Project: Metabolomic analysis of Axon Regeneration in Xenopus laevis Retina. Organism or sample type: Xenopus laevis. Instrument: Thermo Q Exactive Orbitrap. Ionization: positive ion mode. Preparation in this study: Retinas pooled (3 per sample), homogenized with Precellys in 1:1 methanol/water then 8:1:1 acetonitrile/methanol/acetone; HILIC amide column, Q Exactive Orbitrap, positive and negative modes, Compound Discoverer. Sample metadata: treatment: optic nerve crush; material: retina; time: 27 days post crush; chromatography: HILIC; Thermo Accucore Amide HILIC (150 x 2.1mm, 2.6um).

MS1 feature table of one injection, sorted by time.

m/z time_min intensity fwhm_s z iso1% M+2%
472.3617 2.86 9.7e4 5 - - -
388.2527 2.87 1.2e6 5 1 16 -
324.1501 2.87 1.1e6 4 1 20 -
352.1813 2.87 1.0e6 4 1 26 -
340.3927 2.87 1.0e6 4 1 26 -
432.2789 2.87 9.3e5 5 1 22 -
330.1987 2.87 8.8e5 4 1 15 -
348.3249 2.87 8.8e5 4 1 23 -
314.3043 2.87 7.3e5 4 1 19 -
476.3050 2.87 6.8e5 5 1 22 -
620.4350 2.87 6.6e5 5 1 30 -
288.2887 2.87 6.0e5 5 1 17 -
488.3567 2.87 5.8e5 4 1 30 -
374.2612 2.87 5.4e5 4 1 22 -
610.3698 2.87 5.4e5 5 1 32 32
312.2887 2.87 5.0e5 4 1 19 -
566.3436 2.87 4.8e5 4 1 32 34
271.2736 2.87 4.7e5 4 1 18 -
520.3312 2.87 4.5e5 6 - - -
664.4609 2.87 4.5e5 5 1 43 -
599.3883 2.87 3.7e5 4 1 31 -
708.4871 2.87 3.6e5 5 1 43 -
444.3306 2.87 3.3e5 4 1 28 -
328.2319 2.87 3.3e5 4 - - -
838.5358 2.87 3.2e5 5 - - -
195.1222 2.87 3.1e5 4 - - -
336.2361 2.87 3.1e5 4 - - -
338.2597 2.87 3.0e5 4 1 27 32
453.2082 2.87 2.9e5 4 - - -
371.0911 2.87 2.8e5 4 1 22 -
597.3378 2.87 2.8e5 4 - - -
198.0972 2.87 2.8e5 4 - - -
240.1798 2.87 2.7e5 4 - - -
208.1174 2.87 2.3e5 4 - - -
587.2727 2.87 2.3e5 4 - - -
553.3120 2.87 2.3e5 4 - - -
631.2990 2.87 2.3e5 4 - - -
460.2676 2.87 2.0e5 4 1 41 -
742.4481 2.87 2.0e5 5 1 44 35
277.1041 2.87 2.0e5 4 - - -
376.3562 2.87 2.0e5 4 - - -
71.0820 2.87 1.9e5 5 - - -
478.2915 2.87 1.9e5 4 1 35 43
752.5133 2.87 1.9e5 4 1 42 -
414.3352 2.87 1.7e5 4 - - -
278.0664 2.87 1.7e5 4 - - -
220.0897 2.87 1.7e5 4 - - -
239.1482 2.87 1.6e5 4 - - -
230.2472 2.87 1.6e5 4 - - -
268.2109 2.87 1.6e5 4 - - -
481.2605 2.87 1.5e5 5 - - -
132.0030 2.87 1.5e5 4 - - -
796.5392 2.87 1.5e5 5 1 46 -
400.3046 2.87 1.5e5 4 - - -
527.2732 2.87 1.5e5 4 - - -
393.2847 2.87 1.3e5 4 - - -
215.1248 2.87 1.3e5 4 - - -
511.0835 2.87 1.3e5 4 - - -
277.0768 2.87 1.3e5 4 - - -
438.3775 2.87 1.2e5 5 - - -
615.3249 2.87 1.2e5 6 - - -
146.9799 2.87 1.1e5 3 - - -
210.1345 2.87 1.1e5 4 - - -
434.2652 2.87 1.0e5 4 - - -
864.5500 2.87 1.0e5 5 1 59 -
774.5406 2.87 1.0e5 6 - - -
250.2004 2.87 1.0e5 5 - - -
372.2418 2.87 1.0e5 6 - - -
87.0920 2.89 6.5e5 4 - - -
178.0718 2.89 6.3e5 3 - - -
284.3379 2.89 3.7e5 5 - - -
479.0940 2.89 1.7e5 4 - - -
389.2439 2.89 1.5e5 5 - - -
483.2469 2.89 1.3e5 4 - - -
570.4558 2.89 1.3e5 5 - - -
635.3650 2.89 1.2e5 5 1 36 -
358.2266 2.89 1.2e5 5 - - -
562.4153 2.89 9.9e4 5 - - -
146.1172 2.98 1.2e6 4 - - -
113.1073 2.98 9.7e5 4 - - -
79.9902 2.98 9.3e5 4 - - -
87.0920 2.98 8.1e5 4 - - -
105.1105 2.98 7.6e5 4 - - -
282.3146 2.98 7.1e5 4 - - -
167.1538 2.98 6.9e5 4 - - -
326.3770 2.98 4.2e5 4 - - -
87.1001 2.98 4.0e5 4 - - -
318.2781 2.98 3.4e5 4 - - -
305.1560 2.98 3.4e5 4 - - -
349.1821 2.98 2.6e5 4 - - -
118.1226 2.98 2.6e5 4 - - -
217.1041 2.98 2.5e5 4 - - -
312.2886 2.98 2.3e5 4 - - -
273.1663 2.98 2.3e5 4 - - -
277.1132 2.98 2.2e5 4 - - -
118.0862 2.98 2.0e5 4 - - -
342.3356 2.98 2.0e5 5 - - -
270.2783 2.98 1.9e5 4 - - -
91.0544 2.98 1.5e5 4 - - -
371.0910 2.98 1.4e5 4 - - -
132.1017 2.98 1.4e5 4 - - -
306.3055 2.98 1.4e5 4 - - -
665.4642 2.98 1.3e5 4 - - -
437.2343 2.98 1.3e5 4 - - -
331.2079 2.98 1.2e5 5 - - -
318.2782 3.05 1.2e6 4 1 23 -
285.2892 3.05 1.2e6 4 1 20 -
95.0607 3.05 1.2e6 4 - - -
123.0790 3.05 1.2e6 4 - - -
118.0862 3.05 1.1e6 4 - - -
133.0758 3.05 1.1e6 4 - - -
139.1227 3.05 1.1e6 4 - - -
532.3828 3.05 1.0e6 4 1 36 -
488.3567 3.05 1.0e6 4 1 18 -
620.4350 3.05 1.0e6 4 1 39 10
212.1486 3.05 1.0e6 4 - - -
118.1226 3.05 9.9e5 4 - - -
258.2784 3.05 9.8e5 4 1 14 -
240.1798 3.05 9.8e5 4 - - -
366.2911 3.05 9.5e5 4 1 18 30
520.3312 3.05 9.4e5 4 1 32 -
154.0719 3.05 9.3e5 4 - - -
340.3927 3.05 9.2e5 4 1 37 -
228.2316 3.05 9.1e5 4 - - -
217.1041 3.05 9.0e5 4 - - -
69.0453 3.05 8.8e5 4 - - -
270.3146 3.05 8.7e5 4 1 19 -
87.0921 3.05 8.4e5 4 - - -
305.1560 3.05 8.3e5 4 1 15 -
610.3700 3.05 8.1e5 4 1 30 27
664.4610 3.05 8.1e5 4 1 44 -
195.1487 3.05 7.8e5 4 - - -
242.2835 3.05 7.7e5 4 1 17 -
208.1174 3.05 7.6e5 4 - - -
196.2055 3.05 7.5e5 4 1 13 -
111.0917 3.05 7.5e5 4 - - -
182.1899 3.05 7.5e5 4 - - -
178.0719 3.05 7.5e5 4 - - -
460.2680 3.05 7.3e5 4 1 27 -
566.3439 3.05 7.3e5 4 1 31 37
338.2597 3.05 7.2e5 4 1 29 40
261.1300 3.05 7.1e5 4 - - -
312.2887 3.05 7.1e5 4 - - -
374.3405 3.05 7.0e5 4 1 27 -
273.1664 3.05 6.9e5 4 - - -
195.1223 3.05 6.6e5 4 - - -
564.3574 3.05 6.5e5 4 1 23 -
328.2318 3.05 6.5e5 4 1 16 -
792.5521 3.05 6.4e5 4 1 40 -
308.2422 3.05 6.3e5 4 - - -
277.1132 3.05 6.3e5 4 1 23 -
198.0972 3.05 6.2e5 4 - - -
654.3959 3.05 6.2e5 4 1 28 29
708.4870 3.05 6.2e5 4 1 34 -
374.2612 3.05 6.1e5 4 1 21 -
270.2784 3.05 6.1e5 4 1 28 44
91.0544 3.05 6.0e5 4 - - -
251.1846 3.05 5.5e5 4 - - -
114.1277 3.05 5.5e5 4 - - -
836.5201 3.05 5.4e5 4 1 50 -
522.3178 3.05 5.4e5 4 1 30 33
444.3306 3.05 5.4e5 4 1 33 -
220.0897 3.05 5.2e5 4 - - -
698.4221 3.05 5.2e5 4 1 28 30
388.3924 3.05 5.2e5 4 1 23 -
268.2109 3.05 5.0e5 4 - - -
132.1017 3.05 4.9e5 4 - - -
82.0530 3.05 4.7e5 4 - - -
764.5204 3.05 4.5e5 4 1 46 -
296.2937 3.05 4.5e5 4 - - -
349.1822 3.05 4.5e5 4 - - -
127.1229 3.05 4.4e5 4 - - -
155.1175 3.05 4.4e5 4 - - -
599.3884 3.05 4.2e5 4 1 29 -
752.5134 3.05 4.1e5 4 1 25 -
272.2938 3.05 4.1e5 4 - - -
342.3356 3.05 4.1e5 4 - - -
478.2917 3.05 4.0e5 4 - - -
838.5360 3.05 4.0e5 4 1 54 -
200.2367 3.05 4.0e5 4 - - -
222.1694 3.05 3.9e5 4 - - -
365.1562 3.05 3.9e5 4 - - -
250.2006 3.05 3.8e5 4 - - -
124.0868 3.05 3.8e5 4 - - -
334.2861 3.05 3.8e5 4 - - -
376.3562 3.05 3.8e5 4 - - -
296.2422 3.05 3.8e5 4 - - -
71.0820 3.05 3.8e5 4 - - -
597.3376 3.05 3.7e5 5 - - -
608.3832 3.05 3.7e5 4 - - -
409.1821 3.05 3.7e5 4 - - -
210.1346 3.05 3.6e5 5 - - -
437.2343 3.05 3.6e5 4 - - -
144.9818 3.05 3.6e5 4 - - -
362.3041 3.05 3.5e5 4 - - -
193.1332 3.05 3.5e5 4 - - -
230.2472 3.05 3.5e5 4 - - -
97.0399 3.05 3.5e5 4 - - -
495.0889 3.05 3.5e5 4 - - -
203.1749 3.05 3.4e5 4 - - -
371.0911 3.05 3.4e5 4 - - -
153.1382 3.05 3.4e5 4 - - -
393.2082 3.05 3.3e5 4 - - -
114.0662 3.05 3.3e5 4 - - -
116.1070 3.05 3.2e5 4 - - -
372.2581 3.05 3.2e5 4 - - -
115.1230 3.05 3.2e5 4 - - -
278.0666 3.05 3.2e5 7 - - -
421.3159 3.05 3.2e5 4 1 33 -
564.3947 3.05 3.1e5 6 - - -
239.1483 3.05 3.0e5 4 - - -
336.2733 3.05 2.9e5 4 - - -
282.1902 3.05 2.9e5 4 - - -
790.5361 3.05 2.9e5 4 1 59 -
214.2523 3.05 2.9e5 5 - - -
387.0859 3.05 2.9e5 4 - - -
641.3639 3.05 2.9e5 6 - - -
302.2834 3.05 2.8e5 4 - - -
336.2362 3.05 2.8e5 4 - - -
742.4477 3.05 2.8e5 4 - - -
537.3380 3.05 2.7e5 6 - - -
553.3119 3.05 2.7e5 4 - - -
101.1076 3.05 2.7e5 4 - - -
148.0965 3.05 2.7e5 4 - - -
314.3406 3.05 2.7e5 4 - - -
430.3877 3.05 2.7e5 4 - - -
432.2368 3.05 2.7e5 6 - - -
453.2082 3.05 2.6e5 4 - - -
402.3565 3.05 2.5e5 4 - - -
244.2630 3.05 2.5e5 4 - - -
119.1179 3.05 2.5e5 4 - - -
414.3353 3.05 2.5e5 4 - - -
106.0653 3.05 2.5e5 6 - - -
173.1069 3.05 2.5e5 4 - - -
587.2730 3.05 2.5e5 4 - - -
497.2343 3.05 2.4e5 6 - - -
159.0273 3.05 2.4e5 6 - - -
90.0917 3.05 2.4e5 4 - - -
428.3721 3.05 2.4e5 4 - - -
438.3776 3.05 2.4e5 4 - - -
481.2603 3.05 2.4e5 5 - - -
472.3619 3.05 2.4e5 4 - - -
179.0633 3.05 2.3e5 6 - - -
631.2992 3.05 2.3e5 8 - - -
215.1249 3.05 2.3e5 4 - - -
252.1434 3.05 2.2e5 4 - - -
482.4036 3.05 2.2e5 5 - - -
277.0768 3.05 2.2e5 4 - - -
155.1441 3.05 2.2e5 6 - - -
393.2849 3.05 2.1e5 4 - - -
158.1536 3.05 2.1e5 4 - - -
483.1640 3.05 2.1e5 6 - - -
331.2081 3.05 2.1e5 4 - - -
321.1299 3.05 2.1e5 4 - - -
786.4734 3.05 2.1e5 4 - - -
119.0854 3.05 2.1e5 7 - - -
696.4357 3.05 2.1e5 4 - - -
175.0012 3.05 2.1e5 4 - - -
206.1018 3.05 2.0e5 5 - - -
685.3905 3.05 2.0e5 9 - - -
424.3617 3.05 2.0e5 4 - - -
400.3045 3.05 2.0e5 4 - - -
286.2729 3.05 2.0e5 4 - - -
570.4557 3.05 1.9e5 4 - - -
159.1124 3.05 1.9e5 4 - - -
330.3143 3.05 1.9e5 4 - - -
550.6266 3.05 1.9e5 6 - - -
625.3902 3.05 1.9e5 8 - - -
428.3356 3.05 1.9e5 3 - - -
766.5368 3.05 1.9e5 4 - - -
410.3464 3.05 1.8e5 4 - - -
336.3100 3.05 1.8e5 4 - - -
479.0940 3.05 1.8e5 7 - - -
166.0719 3.05 1.8e5 4 - - -
493.3117 3.05 1.8e5 5 - - -
295.0875 3.05 1.8e5 7 - - -
202.1796 3.05 1.8e5 5 - - -
354.4080 3.05 1.8e5 7 - - -
652.4095 3.05 1.8e5 4 1 9 -
340.3565 3.05 1.8e5 5 - - -
581.3643 3.05 1.7e5 12 - - -
527.2729 3.05 1.7e5 5 - - -
635.3647 3.05 1.7e5 4 - - -
91.0536 3.05 1.7e5 7 - - -
132.0030 3.05 1.7e5 4 - - -
394.3516 3.05 1.7e5 5 - - -
516.3880 3.05 1.7e5 4 - - -
328.3197 3.05 1.7e5 6 - - -
525.2866 3.05 1.6e5 6 - - -
369.3826 3.05 1.6e5 9 - - -
277.1041 3.05 1.6e5 9 - - -
129.1384 3.05 1.6e5 4 - - -
213.1381 3.05 1.6e5 5 - - -
541.2606 3.05 1.6e5 7 - - -
384.3459 3.05 1.6e5 5 - - -
74.0956 3.05 1.5e5 4 - - -
468.3881 3.05 1.5e5 4 - - -
430.2424 3.05 1.5e5 5 - - -
217.0771 3.05 1.5e5 4 - - -
830.5001 3.05 1.5e5 7 - - -
212.2004 3.05 1.5e5 4 - - -
190.0858 3.05 1.5e5 5 - - -
506.3235 3.05 1.5e5 4 - - -
173.0780 3.05 1.4e5 4 - - -
740.4616 3.05 1.4e5 4 - - -
322.1343 3.05 1.4e5 6 - - -
358.2265 3.05 1.4e5 6 - - -
796.5394 3.05 1.4e5 4 - - -
336.2838 3.05 1.4e5 4 - - -
449.3472 3.05 1.4e5 6 - - -
124.0756 3.05 1.4e5 5 - - -
416.2840 3.05 1.4e5 7 - - -
557.1776 3.05 1.4e5 8 - - -
405.0520 3.05 1.4e5 7 - - -
864.5514 3.05 1.4e5 4 - - -
242.2471 3.05 1.4e5 6 - - -
276.2680 3.05 1.3e5 4 - - -
560.4138 3.05 1.3e5 7 - - -
526.4297 3.05 1.3e5 7 - - -
449.2857 3.05 1.3e5 6 - - -
536.3634 3.05 1.3e5 4 - - -
320.2245 3.05 1.3e5 5 - - -
460.3102 3.05 1.3e5 4 - - -
283.1742 3.05 1.3e5 7 - - -
144.1380 3.05 1.3e5 7 - - -
585.2864 3.05 1.3e5 7 - - -
708.5093 3.05 1.3e5 4 - - -
195.0984 3.05 1.3e5 6 - - -
454.3722 3.05 1.3e5 7 - - -
209.2007 3.05 1.3e5 5 - - -
372.2422 3.05 1.3e5 4 - - -
155.1539 3.05 1.2e5 8 - - -
434.2654 3.05 1.2e5 7 - - -
396.3306 3.05 1.2e5 5 - - -
562.4154 3.05 1.2e5 8 - - -
556.4401 3.05 1.2e5 5 - - -
512.4142 3.05 1.2e5 4 - - -
440.3568 3.05 1.2e5 5 - - -
380.3359 3.05 1.2e5 6 - - -
748.5248 3.05 1.2e5 4 - - -
226.1584 3.05 1.1e5 6 - - -
138.0658 3.05 1.1e5 4 - - -
840.5646 3.05 1.1e5 5 - - -
812.5187 3.05 1.1e5 5 - - -
186.1847 3.05 1.1e5 6 - - -
74.0961 3.05 1.1e5 8 - - -
513.3553 3.05 1.0e5 3 - - -
614.4816 3.05 1.0e5 5 - - -
87.6963 3.05 1.0e5 3 - - -
121.9743 3.05 1.0e5 9 - - -
178.1222 3.05 1.0e5 6 - - -
774.5400 3.05 1.0e5 4 - - -
322.2945 3.05 9.7e4 3 - - -
146.1172 3.12 7.0e5 4 - - -
228.2679 3.12 5.0e5 3 - - -
79.9901 3.12 1.7e5 5 - - -
808.5729 3.14 1.2e5 5 - - -
229.2349 3.14 1.1e5 5 - - -
102.0915 3.33 8.7e5 4 1 6 -
88.1124 3.33 3.4e5 4 - - -
79.9902 3.33 3.0e5 4 - - -
87.1002 3.33 1.4e5 4 - - -
272.1848 3.34 1.2e6 4 1 15 -
137.0455 3.34 1.2e6 4 1 5 -
360.3612 3.34 8.8e5 4 1 24 -
130.1588 3.34 8.8e5 4 1 8 -
318.2912 3.34 8.5e5 4 1 18 30
95.0606 3.34 8.3e5 9 - - -
125.1072 3.34 7.6e5 4 1 6 -
205.0789 3.34 7.5e5 4 1 11 -
146.1172 3.34 7.4e5 4 1 6 -
113.1074 3.34 7.1e5 4 1 7 -
233.2006 3.34 7.0e5 4 1 17 -
228.2680 3.34 5.2e5 4 1 17 -
167.1539 3.34 5.1e5 4 1 10 -
228.2316 3.34 4.6e5 4 1 15 -
337.2395 3.34 4.3e5 4 - - -
804.5513 3.34 4.3e5 7 1 55 -
316.2109 3.34 3.9e5 4 1 20 -
346.3093 3.34 3.7e5 4 1 21 -
282.3148 3.34 3.7e5 4 1 17 14
878.5664 3.34 3.2e5 5 1 58 -
263.0881 3.34 3.1e5 4 1 15 -
182.1032 3.34 3.0e5 4 - - -
182.1899 3.34 2.8e5 4 1 10 -
258.2784 3.34 2.7e5 4 1 16 -
344.2268 3.34 2.4e5 4 1 15 -
318.2782 3.34 2.3e5 4 1 18 -
124.0868 3.34 2.2e5 4 - - -
368.4239 3.34 2.2e5 4 1 27 -
300.2008 3.34 2.2e5 4 1 13 -
326.3771 3.34 2.1e5 4 1 16 -
388.2528 3.34 2.1e5 4 - - -
133.0758 3.34 2.1e5 4 - - -
114.0662 3.34 2.0e5 4 - - -
880.5829 3.34 2.0e5 5 1 52 16
217.1041 3.34 2.0e5 4 - - -
195.1487 3.34 2.0e5 4 - - -
118.0862 3.34 1.9e5 4 - - -
352.1813 3.34 1.9e5 4 - - -
